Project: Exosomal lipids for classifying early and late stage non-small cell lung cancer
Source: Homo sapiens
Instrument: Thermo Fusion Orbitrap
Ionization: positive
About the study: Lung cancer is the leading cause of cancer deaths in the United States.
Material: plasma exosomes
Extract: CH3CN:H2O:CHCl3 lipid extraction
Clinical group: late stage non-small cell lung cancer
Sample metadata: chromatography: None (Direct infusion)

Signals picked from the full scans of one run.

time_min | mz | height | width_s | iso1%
4.17 | 417.218 | 1.4e5 | 27 | -
4.17 | 446.254 | 1.3e5 | 59 | -
4.17 | 474.379 | 1.2e5 | 118 | -
4.17 | 563.523 | 1.1e5 | 32 | -
4.17 | 414.358 | 1.1e5 | 32 | -
4.17 | 730.422 | 1.1e5 | 48 | -
4.17 | 834.754 | 1.0e5 | 38 | -
4.17 | 850.542 | 1.0e5 | 43 | -
4.17 | 318.216 | 1.0e5 | 70 | -
4.17 | 429.260 | 9.9e4 | 75 | -
4.26 | 900.801 | 6.6e5 | 75 | -
4.26 | 647.459 | 1.8e5 | 91 | -
4.26 | 690.618 | 1.3e5 | 81 | -
4.26 | 226.180 | 1.3e5 | 54 | -
4.26 | 586.438 | 1.2e5 | 70 | -
4.26 | 453.167 | 1.1e5 | 59 | -
4.35 | 766.581 | 1.6e5 | 54 | -
4.35 | 243.685 | 1.4e5 | 70 | -
4.35 | 878.729 | 1.3e5 | 48 | -
4.35 | 1057.916 | 1.3e5 | 32 | -
4.35 | 665.656 | 1.3e5 | 102 | -
4.35 | 747.629 | 1.2e5 | 86 | -
4.35 | 361.241 | 1.2e5 | 113 | -
4.35 | 434.780 | 1.2e5 | 97 | -
4.35 | 394.257 | 1.1e5 | 54 | -
4.35 | 209.154 | 1.1e5 | 54 | -
4.35 | 530.317 | 9.7e4 | 38 | -
4.35 | 636.344 | 9.5e4 | 76 | -
4.35 | 515.326 | 9.4e4 | 70 | -
4.62 | 503.887 | 1.2e5 | 59 | -
4.71 | 824.770 | 1.7e5 | 97 | -
4.71 | 687.442 | 1.5e5 | 113 | -
4.71 | 381.298 | 1.3e5 | 91 | -
4.71 | 723.601 | 1.3e5 | 97 | -
4.71 | 270.978 | 1.3e5 | 32 | -
4.71 | 610.326 | 1.2e5 | 65 | -
4.71 | 698.541 | 1.0e5 | 54 | -
4.80 | 261.185 | 1.5e5 | 151 | -
4.80 | 632.385 | 1.2e5 | 32 | -
4.89 | 301.329 | 1.0e5 | 43 | -
5.07 | 902.816 | 4.3e5 | 22 | -
5.07 | 905.836 | 1.3e5 | 48 | -
5.07 | 531.274 | 1.3e5 | 43 | -
5.24 | 288.290 | 1.2e7 | 102 | -
5.24 | 331.304 | 1.4e5 | 108 | -
5.24 | 229.272 | 1.4e5 | 108 | -
5.24 | 879.820 | 1.3e5 | 124 | -
5.24 | 554.551 | 1.3e5 | 91 | -
5.24 | 780.551 | 1.3e5 | 97 | -
5.24 | 548.328 | 1.2e5 | 65 | -
5.24 | 844.739 | 1.1e5 | 32 | -
5.33 | 900.801 | 6.8e5 | 48 | -
5.33 | 167.070 | 3.2e5 | 59 | -
5.33 | 662.432 | 1.5e5 | 59 | -
5.33 | 906.760 | 1.4e5 | 108 | -
5.33 | 618.333 | 1.4e5 | 86 | -
5.33 | 808.585 | 1.3e5 | 32 | -
5.51 | 389.257 | 9.1e5 | 118 | -
5.51 | 690.391 | 1.3e5 | 59 | -
5.51 | 681.637 | 1.2e5 | 75 | -
5.60 | 587.318 | 1.6e5 | 167 | -
5.60 | 586.438 | 1.5e5 | 38 | -
5.60 | 226.180 | 1.4e5 | 38 | -
5.60 | 258.243 | 1.4e5 | 75 | -
5.69 | 572.845 | 1.5e5 | 118 | -
5.69 | 333.207 | 1.2e5 | 48 | -
5.78 | 580.494 | 2.0e5 | 274 | -
5.78 | 503.887 | 1.4e5 | 54 | -
5.78 | 690.618 | 1.4e5 | 22 | -
5.78 | 714.536 | 1.3e5 | 86 | -
5.87 | 355.220 | 2.3e5 | 172 | -
5.87 | 530.281 | 2.1e5 | 221 | -
5.87 | 593.489 | 2.1e5 | 301 | -
5.87 | 801.553 | 1.7e5 | 129 | -
5.87 | 544.363 | 1.4e5 | 172 | -
5.87 | 823.758 | 1.3e5 | 43 | -
5.96 | 464.143 | 1.6e5 | 75 | -
6.05 | 443.273 | 1.9e5 | 65 | -
6.05 | 878.729 | 1.3e5 | 38 | -
6.05 | 669.637 | 1.2e5 | 81 | -
6.14 | 1212.957 | 1.8e5 | 215 | -
6.14 | 574.343 | 1.5e5 | 65 | -
6.14 | 243.685 | 1.5e5 | 108 | -
6.14 | 723.601 | 1.4e5 | 32 | -
6.14 | 792.606 | 1.3e5 | 70 | -
6.23 | 902.817 | 5.7e5 | 65 | -
6.23 | 432.368 | 2.0e5 | 269 | -
6.23 | 519.320 | 2.0e5 | 371 | -
6.23 | 272.278 | 2.0e5 | 172 | -
6.23 | 702.651 | 1.9e5 | 355 | -
6.23 | 502.286 | 1.9e5 | 226 | -
6.23 | 730.422 | 1.7e5 | 43 | -
6.23 | 950.736 | 1.7e5 | 27 | -
6.23 | 546.312 | 1.7e5 | 177 | -
6.23 | 478.311 | 1.7e5 | 156 | -
6.23 | 592.530 | 1.7e5 | 91 | -
6.23 | 610.328 | 1.6e5 | 161 | -
6.23 | 279.159 | 1.6e5 | 221 | -
6.23 | 409.312 | 1.6e5 | 199 | -
6.23 | 811.604 | 1.5e5 | 32 | -
6.23 | 677.685 | 1.5e5 | 48 | -
6.32 | 900.801 | 7.4e5 | 48 | -
6.32 | 486.255 | 2.3e5 | 177 | -
6.32 | 1048.773 | 1.9e5 | 274 | -
6.32 | 294.939 | 1.9e5 | 167 | -
6.32 | 530.403 | 1.8e5 | 210 | -
6.32 | 524.379 | 1.7e5 | 296 | -
6.32 | 665.656 | 1.7e5 | 124 | -
6.32 | 620.349 | 1.5e5 | 167 | -
6.32 | 531.274 | 1.5e5 | 48 | -
6.32 | 907.772 | 1.5e5 | 194 | -
6.32 | 209.154 | 1.4e5 | 59 | -
6.32 | 284.258 | 1.3e5 | 221 | -
6.41 | 563.523 | 1.7e5 | 65 | -
6.41 | 253.180 | 1.5e5 | 91 | -
6.50 | 446.254 | 2.2e5 | 145 | -
6.50 | 698.541 | 1.9e5 | 113 | -
6.50 | 544.296 | 1.8e5 | 328 | -
6.50 | 258.243 | 1.8e5 | 97 | -
6.50 | 488.301 | 1.7e5 | 221 | -
6.68 | 559.352 | 1.6e5 | 161 | -
6.77 | 389.257 | 1.6e6 | 97 | -
6.77 | 416.215 | 1.4e6 | 183 | -
6.77 | 503.325 | 1.0e6 | 204 | -
6.77 | 900.801 | 8.4e5 | 156 | -
6.77 | 902.817 | 5.8e5 | 70 | -
6.77 | 173.449 | 5.0e5 | 27 | -
6.77 | 730.707 | 2.5e5 | 290 | -
6.77 | 724.507 | 2.2e5 | 285 | -
6.77 | 904.832 | 2.1e5 | 183 | -
6.77 | 414.358 | 2.1e5 | 140 | -
6.77 | 614.442 | 2.0e5 | 247 | -
6.77 | 322.212 | 1.9e5 | 366 | -
6.77 | 566.463 | 1.9e5 | 344 | -
6.77 | 504.280 | 1.8e5 | 264 | -
6.77 | 236.177 | 1.8e5 | 70 | -
6.77 | 890.715 | 1.7e5 | 151 | -
6.77 | 518.281 | 1.7e5 | 339 | -
6.77 | 618.333 | 1.7e5 | 129 | -
6.77 | 513.353 | 1.6e5 | 70 | -
6.77 | 458.260 | 1.6e5 | 118 | -
6.77 | 530.317 | 1.6e5 | 242 | -
6.77 | 199.133 | 1.6e5 | 134 | -
6.77 | 474.402 | 1.5e5 | 86 | -
6.77 | 738.647 | 1.5e5 | 43 | -
6.77 | 531.468 | 1.5e5 | 113 | -
6.77 | 548.328 | 1.5e5 | 48 | -
6.86 | 788.537 | 2.0e5 | 333 | -
6.86 | 562.307 | 2.0e5 | 215 | -
6.86 | 388.342 | 2.0e5 | 226 | -
6.86 | 282.279 | 1.9e5 | 183 | -
6.86 | 442.791 | 1.8e5 | 91 | -
6.86 | 228.232 | 1.8e5 | 108 | -
6.86 | 740.464 | 1.8e5 | 54 | -
6.86 | 984.878 | 1.7e5 | 199 | -
6.86 | 632.385 | 1.6e5 | 91 | -
6.86 | 229.272 | 1.6e5 | 43 | -
6.86 | 499.275 | 1.5e5 | 113 | -
6.86 | 714.536 | 1.2e5 | 38 | -
6.95 | 548.509 | 2.3e5 | 210 | -
6.95 | 599.397 | 2.0e5 | 43 | -
7.04 | 950.736 | 2.0e5 | 75 | -
7.04 | 434.285 | 1.8e5 | 231 | -
7.04 | 318.218 | 1.8e5 | 43 | -
7.04 | 537.572 | 1.6e5 | 65 | -
7.04 | 949.724 | 1.6e5 | 86 | -
7.04 | 323.170 | 1.6e5 | 247 | -
7.04 | 500.270 | 1.6e5 | 204 | -
7.04 | 879.820 | 1.6e5 | 156 | -
7.13 | 416.215 | 1.5e6 | 59 | -
7.13 | 444.244 | 1.6e5 | 91 | -
7.22 | 874.786 | 1.5e6 | 312 | -
7.22 | 766.581 | 2.8e5 | 188 | -
7.22 | 454.301 | 2.0e5 | 161 | -
7.22 | 686.396 | 1.9e5 | 38 | -
7.22 | 932.726 | 1.9e5 | 48 | -
7.22 | 610.328 | 1.8e5 | 70 | -
7.22 | 503.887 | 1.8e5 | 32 | -
7.22 | 542.354 | 1.8e5 | 199 | -
7.22 | 832.563 | 1.7e5 | 140 | -
7.22 | 209.154 | 1.6e5 | 32 | -
7.40 | 690.618 | 1.5e5 | 167 | -
7.40 | 463.801 | 1.4e5 | 65 | -
7.49 | 584.452 | 1.4e5 | 43 | -
7.58 | 904.832 | 2.3e5 | 97 | -
7.58 | 223.133 | 1.9e5 | 108 | -
7.58 | 531.274 | 1.3e5 | 38 | -
7.58 | 687.442 | 1.2e5 | 38 | -
7.58 | 522.339 | 1.1e5 | 43 | -
7.67 | 474.255 | 1.8e5 | 204 | -
7.93 | 610.328 | 1.6e5 | 43 | -
8.02 | 672.577 | 1.1e5 | 59 | -
8.11 | 503.325 | 6.7e5 | 27 | -
8.11 | 446.254 | 1.2e5 | 38 | -
8.11 | 920.770 | 1.2e5 | 32 | -
8.29 | 161.096 | 4.3e5 | 274 | -
8.29 | 167.070 | 2.8e5 | 102 | -
8.29 | 687.442 | 1.4e5 | 48 | -
8.29 | 270.978 | 1.3e5 | 38 | -
8.38 | 588.323 | 1.8e5 | 48 | -
8.38 | 824.770 | 1.5e5 | 145 | -
8.38 | 203.143 | 1.4e5 | 54 | -
8.38 | 572.845 | 1.0e5 | 27 | -
8.47 | 984.878 | 1.6e5 | 59 | -
8.56 | 173.448 | 3.8e5 | 54 | -
8.56 | 1203.379 | 2.4e5 | 32 | -
8.56 | 1212.957 | 1.7e5 | 38 | -
8.56 | 869.815 | 1.6e5 | 86 | -
8.56 | 559.352 | 1.5e5 | 91 | -
8.56 | 294.939 | 1.5e5 | 97 | -
8.56 | 300.253 | 1.3e5 | 48 | -
8.56 | 474.402 | 1.3e5 | 48 | -
8.74 | 226.180 | 1.3e5 | 43 | -
8.83 | 902.817 | 5.6e5 | 91 | -
8.83 | 686.396 | 1.5e5 | 48 | -
8.83 | 618.333 | 1.4e5 | 32 | -
8.83 | 488.301 | 1.3e5 | 108 | -
8.83 | 499.275 | 1.3e5 | 48 | -
8.83 | 531.274 | 1.3e5 | 54 | -
8.92 | 904.832 | 1.8e5 | 38 | -
8.92 | 492.441 | 1.7e5 | 334 | -
8.92 | 698.499 | 1.5e5 | 81 | -
8.92 | 318.218 | 1.4e5 | 38 | -
8.92 | 485.388 | 1.3e5 | 59 | -
9.01 | 416.215 | 1.2e6 | 102 | -
9.01 | 180.138 | 2.1e5 | 274 | -
9.01 | 301.211 | 1.7e5 | 382 | -
9.01 | 261.185 | 1.6e5 | 86 | -
9.01 | 316.285 | 1.4e5 | 210 | -
9.01 | 465.218 | 1.3e5 | 32 | -
9.01 | 794.723 | 1.2e5 | 48 | -
9.28 | 780.551 | 1.4e5 | 54 | -
9.28 | 677.685 | 1.1e5 | 43 | -
9.28 | 740.464 | 1.1e5 | 43 | -
9.37 | 503.325 | 7.1e5 | 70 | -
9.37 | 1203.655 | 1.6e5 | 54 | -
9.37 | 376.313 | 1.5e5 | 54 | -
9.37 | 610.328 | 1.5e5 | 43 | -
9.37 | 811.604 | 1.3e5 | 38 | -
9.46 | 698.541 | 1.6e5 | 134 | -
9.55 | 904.832 | 1.4e5 | 38 | -
10.09 | 1212.956 | 1.5e5 | 27 | -
10.18 | 900.801 | 8.7e5 | 75 | -
10.18 | 444.244 | 1.4e5 | 97 | -
10.18 | 271.154 | 1.3e5 | 81 | -
